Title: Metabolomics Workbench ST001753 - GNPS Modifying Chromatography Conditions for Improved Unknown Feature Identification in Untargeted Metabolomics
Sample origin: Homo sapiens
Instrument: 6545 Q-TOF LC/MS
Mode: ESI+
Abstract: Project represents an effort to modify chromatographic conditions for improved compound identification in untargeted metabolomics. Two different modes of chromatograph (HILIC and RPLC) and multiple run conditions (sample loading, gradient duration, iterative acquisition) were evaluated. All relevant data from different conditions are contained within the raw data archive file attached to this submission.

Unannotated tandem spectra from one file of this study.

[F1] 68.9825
42.0343 : 100.0%; 40.4941 : 13.9%; 54.9362 : 7.8%; 52.9398 : 3.6%; 44.8385 : 2.9%; 53.9367 : 2.2%

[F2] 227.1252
167.8602 : 100.0%; 227.1212 : 52.7%; 185.8631 : 50.6%; 194.8591 : 32.8%; 67.9371 : 22.4%; 109.0600 : 12.2%
121.0977 : 9.2%; 181.0665 : 7.3%; 165.9139 : 6.5%; 185.8912 : 5.9%; 167.9132 : 3.5%

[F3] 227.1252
171.8563 : 100.0%; 138.9939 : 99.0%; 167.8574 : 95.8%; 227.1235 : 65.8%; 134.9884 : 61.9%; 67.9366 : 42.9%
124.9601 : 34.5%; 99.9506 : 30.3%; 120.0518 : 25.9%; 71.0476 : 24.9%; 98.9349 : 24.6%; 114.9555 : 18.4%
155.0161 : 17.0%; 163.0730 : 16.5%

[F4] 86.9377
43.0185 : 100.0%; 69.9338 : 57.6%; 70.9416 : 26.4%; 56.9421 : 16.3%; 40.9700 : 12.8%; 58.9410 : 7.9%
44.9918 : 7.7%; 42.9656 : 4.6%; 56.0501 : 4.5%; 45.0346 : 4.2%

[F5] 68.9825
41.0383 : 100.0%; 42.0342 : 58.5%; 65.9655 : 33.2%; 40.9888 : 15.1%; 41.0611 : 2.5%

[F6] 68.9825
42.0346 : 100.0%; 42.0566 : 5.2%

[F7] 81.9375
55.0168 : 100.0%; 79.0557 : 46.4%; 66.0472 : 20.2%; 80.0577 : 19.3%

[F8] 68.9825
41.0388 : 100.0%; 42.2993 : 12.1%; 41.0607 : 2.8%

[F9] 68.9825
40.9888 : 100.0%; 40.0857 : 40.9%

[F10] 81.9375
41.0401 : 100.0%; 54.9462 : 57.0%; 55.9347 : 49.4%; 41.0685 : 4.9%

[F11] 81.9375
54.0431 : 100.0%; 53.9390 : 6.5%

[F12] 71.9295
44.0499 : 100.0%; 55.9576 : 72.7%; 71.9289 : 56.6%; 57.0578 : 46.8%; 42.0337 : 33.0%; 40.5248 : 12.4%
55.9339 : 10.0%; 56.0503 : 8.4%; 56.3717 : 7.7%

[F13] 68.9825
41.0384 : 100.0%; 51.9388 : 31.5%; 42.0336 : 25.5%; 58.9737 : 12.8%; 40.9865 : 7.6%; 41.0616 : 6.5%

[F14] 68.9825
41.0386 : 100.0%; 42.0333 : 85.5%; 41.0028 : 56.6%

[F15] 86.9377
69.9341 : 100.0%; 70.9424 : 27.4%; 42.9664 : 20.4%; 43.0182 : 17.9%; 41.9590 : 17.6%; 71.0720 : 15.4%
44.0072 : 8.5%; 53.9392 : 7.4%; 58.9412 : 6.1%; 55.9356 : 5.9%; 70.1018 : 4.6%; 70.0017 : 4.3%
57.9337 : 2.2%

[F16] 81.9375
49.9454 : 100.0%; 67.0430 : 70.4%; 67.0686 : 6.0%

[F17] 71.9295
71.9298 : 100.0%; 44.0505 : 93.8%; 55.9567 : 53.5%; 57.0580 : 33.1%; 56.0500 : 17.1%; 42.0352 : 16.3%
55.9343 : 16.2%; 55.0555 : 11.9%

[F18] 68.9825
41.0380 : 100.0%; 42.0333 : 24.3%; 41.2275 : 9.9%

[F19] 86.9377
69.9340 : 100.0%; 53.9397 : 65.6%; 43.0189 : 54.8%; 70.9412 : 43.0%; 42.9662 : 16.5%; 58.9415 : 12.9%
57.9320 : 10.2%; 54.9372 : 6.3%; 55.9341 : 5.6%; 70.0650 : 4.5%; 56.9409 : 4.0%

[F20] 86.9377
69.9343 : 100.0%; 70.9413 : 44.8%; 42.9662 : 20.3%; 53.9396 : 14.1%; 56.0486 : 9.6%; 45.0313 : 8.7%
44.0496 : 3.8%; 56.9398 : 3.3%; 69.9701 : 2.3%; 70.9630 : 2.1%

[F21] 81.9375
41.0382 : 100.0%; 41.0935 : 29.9%; 67.4522 : 24.5%; 41.1070 : 5.5%

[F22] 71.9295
44.0500 : 100.0%; 71.9297 : 68.9%; 55.9347 : 39.3%; 57.0570 : 33.0%; 55.0544 : 29.0%; 42.0338 : 26.5%
56.0491 : 20.1%; 55.9565 : 12.5%; 44.4731 : 6.4%; 70.0654 : 6.3%; 42.8553 : 3.5%

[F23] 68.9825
42.0339 : 100.0%; 40.0173 : 13.0%; 65.9625 : 8.2%

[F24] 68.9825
41.0397 : 100.0%; 52.9385 : 56.8%; 65.9653 : 8.6%

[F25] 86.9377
70.9416 : 100.0%; 69.9341 : 66.1%; 42.9666 : 37.9%; 53.9397 : 25.0%; 86.9379 : 19.1%; 55.9347 : 9.0%
43.0191 : 7.6%; 56.9437 : 6.4%

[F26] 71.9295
44.0500 : 100.0%; 55.9342 : 44.5%; 71.9282 : 43.4%; 55.9577 : 35.4%; 57.0571 : 16.0%; 42.0330 : 13.2%
56.0487 : 8.1%

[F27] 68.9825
42.0347 : 100.0%; 41.0385 : 87.8%; 56.9643 : 57.2%; 40.9870 : 33.8%; 42.0579 : 3.7%; 41.0629 : 2.5%

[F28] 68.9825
41.0386 : 100.0%; 52.9404 : 37.5%

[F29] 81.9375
67.0422 : 100.0%; 54.0413 : 55.1%; 41.0377 : 23.8%; 67.0823 : 3.0%

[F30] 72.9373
72.9371 : 100.0%; 55.9347 : 88.3%; 45.0342 : 15.1%; 44.9918 : 4.3%; 43.0353 : 2.4%

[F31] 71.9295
44.0497 : 100.0%; 71.9295 : 85.8%; 57.0587 : 73.0%; 43.9517 : 33.8%; 55.9564 : 31.9%; 56.0495 : 26.7%
42.0336 : 24.2%; 55.9346 : 23.0%; 56.9341 : 16.8%; 44.9912 : 13.8%; 70.0651 : 13.5%; 55.2237 : 7.6%

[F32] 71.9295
44.0502 : 100.0%; 71.9286 : 95.8%; 55.9351 : 91.4%; 57.0578 : 27.3%; 42.0382 : 26.2%; 55.0540 : 25.7%
55.9569 : 19.8%; 41.0388 : 13.5%; 57.4866 : 5.0%; 56.0485 : 4.4%; 70.0647 : 2.5%

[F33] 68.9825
40.9705 : 100.0%; 49.0805 : 70.6%; 49.0979 : 9.1%

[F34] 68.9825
40.4954 : 100.0%; 41.0383 : 89.3%; 42.0329 : 43.2%; 40.5248 : 4.9%; 42.3262 : 4.6%

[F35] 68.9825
40.9866 : 100.0%; 53.9391 : 57.2%; 68.9862 : 14.0%

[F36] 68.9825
42.0340 : 100.0%; 41.0385 : 60.8%; 65.9656 : 8.5%; 42.0583 : 2.3%

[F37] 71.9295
44.0499 : 100.0%; 42.0345 : 37.2%; 55.0539 : 34.8%; 57.0583 : 17.4%; 71.9299 : 15.0%; 41.0387 : 12.4%
56.0464 : 6.3%; 55.9317 : 5.6%; 43.0537 : 4.9%; 55.9573 : 4.7%; 70.0637 : 2.1%

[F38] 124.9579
83.9338 : 100.0%; 57.9348 : 74.6%; 69.0312 : 69.1%; 84.9380 : 57.1%; 41.0385 : 54.5%; 106.9548 : 53.1%
96.9355 : 49.9%; 68.9812 : 46.8%; 111.9412 : 35.9%; 62.9836 : 35.6%; 79.0527 : 30.2%; 81.0579 : 14.6%
98.9622 : 13.1%; 60.9875 : 7.7%

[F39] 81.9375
41.0387 : 100.0%; 79.0546 : 79.5%

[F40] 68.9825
41.0398 : 100.0%; 42.0335 : 6.4%; 64.2342 : 3.9%

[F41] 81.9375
79.0531 : 100.0%; 54.0420 : 59.1%; 41.0384 : 54.9%; 41.0268 : 42.2%

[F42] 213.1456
213.1433 : 100.0%; 85.9365 : 76.8%; 84.9370 : 74.0%; 167.8568 : 69.6%; 88.9777 : 38.8%; 139.8654 : 33.2%
136.9071 : 26.3%; 67.9343 : 24.7%; 53.9382 : 16.3%; 154.9900 : 14.0%; 94.0659 : 10.0%; 153.9807 : 8.1%
139.9126 : 6.0%; 85.9744 : 2.5%

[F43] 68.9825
42.0342 : 100.0%; 55.9339 : 12.4%; 41.0393 : 6.1%; 68.9843 : 3.2%

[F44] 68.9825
42.0337 : 100.0%; 41.0388 : 68.5%; 42.0555 : 4.0%

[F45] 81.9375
55.0554 : 100.0%; 67.9507 : 29.6%

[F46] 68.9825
41.0401 : 100.0%; 40.0184 : 59.7%; 42.2926 : 14.2%; 42.3371 : 12.4%

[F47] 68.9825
42.0339 : 100.0%; 41.0385 : 88.9%; 65.9661 : 70.3%

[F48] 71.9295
44.0503 : 100.0%; 71.9293 : 36.7%; 55.9564 : 34.1%; 42.0395 : 24.3%; 53.0367 : 19.1%; 55.9332 : 15.8%
54.0339 : 10.8%; 57.0554 : 6.4%; 44.7635 : 5.1%

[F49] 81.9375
80.0574 : 100.0%; 54.9450 : 36.7%; 57.9494 : 17.5%

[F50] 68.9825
42.0356 : 100.0%; 55.9324 : 40.5%; 48.2568 : 3.4%

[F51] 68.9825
42.0339 : 100.0%; 40.4949 : 62.9%; 41.0391 : 48.8%; 52.9397 : 46.0%; 42.0598 : 4.9%

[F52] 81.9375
55.0537 : 100.0%; 53.0391 : 72.0%; 64.9788 : 68.1%; 55.9340 : 9.8%

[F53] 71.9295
44.0501 : 100.0%; 42.0344 : 71.3%; 71.9292 : 46.1%; 55.9565 : 22.9%; 57.0571 : 17.4%; 55.0529 : 10.3%
56.0491 : 10.2%; 56.0646 : 5.4%; 69.9355 : 5.1%; 55.9351 : 2.3%

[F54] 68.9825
41.0391 : 100.0%; 51.0220 : 6.4%

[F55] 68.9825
41.0389 : 100.0%; 41.0133 : 25.7%

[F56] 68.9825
42.0340 : 100.0%; 41.0379 : 61.6%; 43.0424 : 60.6%; 43.0565 : 9.0%; 54.2319 : 4.7%

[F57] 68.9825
42.0348 : 100.0%; 40.9874 : 30.2%; 65.9654 : 24.2%; 52.9389 : 4.3%

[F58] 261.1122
89.0600 : 100.0%; 214.8853 : 82.2%; 185.8917 : 44.1%; 224.9219 : 43.8%; 182.8593 : 43.1%; 225.9445 : 38.4%
187.9500 : 37.2%; 167.9180 : 32.7%; 189.8859 : 32.6%; 166.8696 : 30.5%; 200.7992 : 25.6%; 236.7966 : 19.6%
242.8676 : 15.8%; 172.8596 : 11.2%

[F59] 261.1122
261.1089 : 100.0%; 107.0480 : 70.6%; 186.8999 : 47.4%; 167.9123 : 41.3%; 198.9992 : 34.1%; 158.9084 : 30.9%
109.9633 : 25.3%; 170.8647 : 24.6%; 51.9401 : 20.1%; 231.1012 : 17.2%; 126.8711 : 14.7%; 166.8742 : 13.7%
214.8580 : 13.5%; 162.9753 : 11.0%

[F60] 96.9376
55.9453 : 100.0%; 68.9818 : 67.2%; 55.0558 : 29.6%; 56.0616 : 3.9%

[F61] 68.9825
53.0395 : 100.0%; 53.0794 : 3.1%; 68.9847 : 2.6%

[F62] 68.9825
42.0343 : 100.0%; 51.9409 : 62.4%; 52.9391 : 46.9%; 53.9374 : 38.2%; 43.6788 : 14.0%; 68.9788 : 13.5%
51.9556 : 10.9%

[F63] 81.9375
68.4516 : 100.0%; 67.0431 : 34.9%; 67.0145 : 15.3%; 68.4800 : 6.0%; 68.4909 : 5.2%

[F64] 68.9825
42.0338 : 100.0%; 53.0382 : 30.6%; 52.9376 : 11.5%; 53.9394 : 8.1%; 42.0610 : 4.8%; 52.3294 : 4.8%
52.1737 : 3.1%

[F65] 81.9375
67.0412 : 100.0%; 53.9400 : 51.7%; 53.0381 : 35.8%; 67.0715 : 4.8%

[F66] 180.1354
122.9677 : 100.0%; 96.9478 : 98.6%; 178.0529 : 93.5%; 94.9438 : 83.7%; 77.0355 : 53.7%; 162.0931 : 48.0%
161.9070 : 27.0%; 104.9554 : 22.8%; 134.8915 : 21.6%; 130.9001 : 18.7%; 178.0841 : 9.2%; 178.1042 : 4.3%

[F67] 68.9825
52.9398 : 100.0%; 41.0021 : 97.8%

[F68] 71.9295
44.0496 : 100.0%; 55.9580 : 83.0%; 55.0545 : 37.3%; 42.0342 : 28.3%; 55.9347 : 21.2%; 56.0494 : 17.0%
71.9282 : 15.1%

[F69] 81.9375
53.0391 : 100.0%; 41.0392 : 77.6%; 54.9474 : 54.3%; 53.0641 : 6.8%

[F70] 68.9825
42.0342 : 100.0%; 52.9407 : 37.6%; 53.9385 : 21.3%; 42.0622 : 2.1%

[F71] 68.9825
42.0346 : 100.0%; 41.0383 : 29.8%; 68.9837 : 2.4%

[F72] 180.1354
57.0702 : 100.0%; 106.9721 : 79.1%; 152.0661 : 61.7%; 135.9126 : 54.7%; 124.8936 : 45.7%; 152.1085 : 32.5%
84.0791 : 29.3%; 161.9078 : 12.5%; 148.8961 : 9.7%; 107.0025 : 5.8%; 120.0709 : 3.4%

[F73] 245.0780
184.8619 : 100.0%; 168.8679 : 53.7%; 203.0690 : 52.4%; 209.8704 : 38.6%; 126.0359 : 38.4%; 169.8660 : 31.5%
166.8711 : 31.2%; 142.8578 : 24.6%; 154.9053 : 22.8%; 154.8662 : 21.5%; 171.8614 : 19.6%; 51.9381 : 19.5%
199.8883 : 19.0%; 170.9932 : 18.7%

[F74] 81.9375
54.0418 : 100.0%; 41.0384 : 39.2%; 67.0402 : 24.6%

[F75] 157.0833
96.9378 : 100.0%; 52.9472 : 46.6%; 83.9296 : 45.2%; 43.0552 : 40.1%; 50.9537 : 29.8%; 51.9409 : 24.9%
79.9465 : 22.8%; 94.9432 : 20.7%; 97.9456 : 20.3%; 59.0484 : 20.1%; 106.9617 : 17.9%; 155.0673 : 16.5%
68.9847 : 16.5%; 81.0681 : 13.5%

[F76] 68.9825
41.0383 : 100.0%; 41.0621 : 4.3%

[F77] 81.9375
42.0337 : 100.0%; 65.0397 : 70.9%; 78.0418 : 58.2%; 42.0578 : 3.7%

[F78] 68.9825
41.0256 : 100.0%; 68.9861 : 14.3%

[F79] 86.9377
70.9417 : 100.0%; 69.9337 : 67.4%; 40.9700 : 42.1%; 71.0719 : 34.6%; 56.9411 : 33.2%; 43.0138 : 15.8%
42.9660 : 14.2%; 86.9377 : 11.4%; 53.9391 : 7.4%; 42.9785 : 2.3%; 71.0968 : 2.0%

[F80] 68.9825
68.9522 : 100.0%; 69.0454 : 73.3%; 68.9343 : 26.5%

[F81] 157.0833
52.9482 : 100.0%; 83.9308 : 84.3%; 94.9426 : 44.6%; 96.9378 : 38.8%; 73.0398 : 34.7%; 43.0188 : 34.7%
92.9648 : 27.1%; 129.0661 : 21.5%; 82.9440 : 20.0%; 79.9445 : 17.4%; 132.9034 : 15.6%; 44.0203 : 13.5%
113.0739 : 12.4%; 68.9416 : 7.0%

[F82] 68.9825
42.0345 : 100.0%; 42.0620 : 2.3%

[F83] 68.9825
41.0386 : 100.0%; 42.2908 : 28.1%; 41.0223 : 26.7%; 40.4939 : 16.9%

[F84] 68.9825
42.0349 : 100.0%; 52.9407 : 88.4%; 41.4913 : 11.9%; 42.2384 : 11.0%; 42.3287 : 7.3%; 52.9729 : 2.5%

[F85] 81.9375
42.0338 : 100.0%; 41.0378 : 28.4%; 41.0261 : 14.5%; 42.0645 : 2.3%

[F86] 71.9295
56.0500 : 100.0%; 42.0339 : 83.1%; 44.0499 : 57.2%; 71.9305 : 52.0%; 55.9341 : 43.2%; 55.9577 : 18.8%
57.0561 : 16.6%; 70.0644 : 13.0%; 53.9393 : 6.0%; 43.9527 : 4.8%; 55.5109 : 3.3%; 44.1836 : 3.0%
56.0781 : 3.0%; 65.7084 : 2.8%

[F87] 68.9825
42.0345 : 100.0%; 49.9871 : 23.2%; 65.9624 : 12.6%; 40.9868 : 9.4%

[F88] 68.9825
40.4944 : 100.0%; 65.9665 : 46.3%; 42.0329 : 25.1%; 40.5198 : 3.8%

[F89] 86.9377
70.9420 : 100.0%; 69.9341 : 81.5%; 45.0109 : 18.5%; 53.9381 : 14.0%; 56.9418 : 10.6%; 55.9332 : 7.4%

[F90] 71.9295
44.0504 : 100.0%; 71.9287 : 77.4%; 55.0538 : 56.2%; 55.9579 : 39.0%; 56.0497 : 26.0%; 55.9361 : 15.2%
41.0383 : 15.0%; 42.0343 : 12.8%; 57.0563 : 12.6%; 53.9383 : 9.2%; 57.1784 : 6.5%; 70.0646 : 5.9%
40.2464 : 4.7%; 40.3018 : 4.7%

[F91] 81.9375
67.9520 : 100.0%
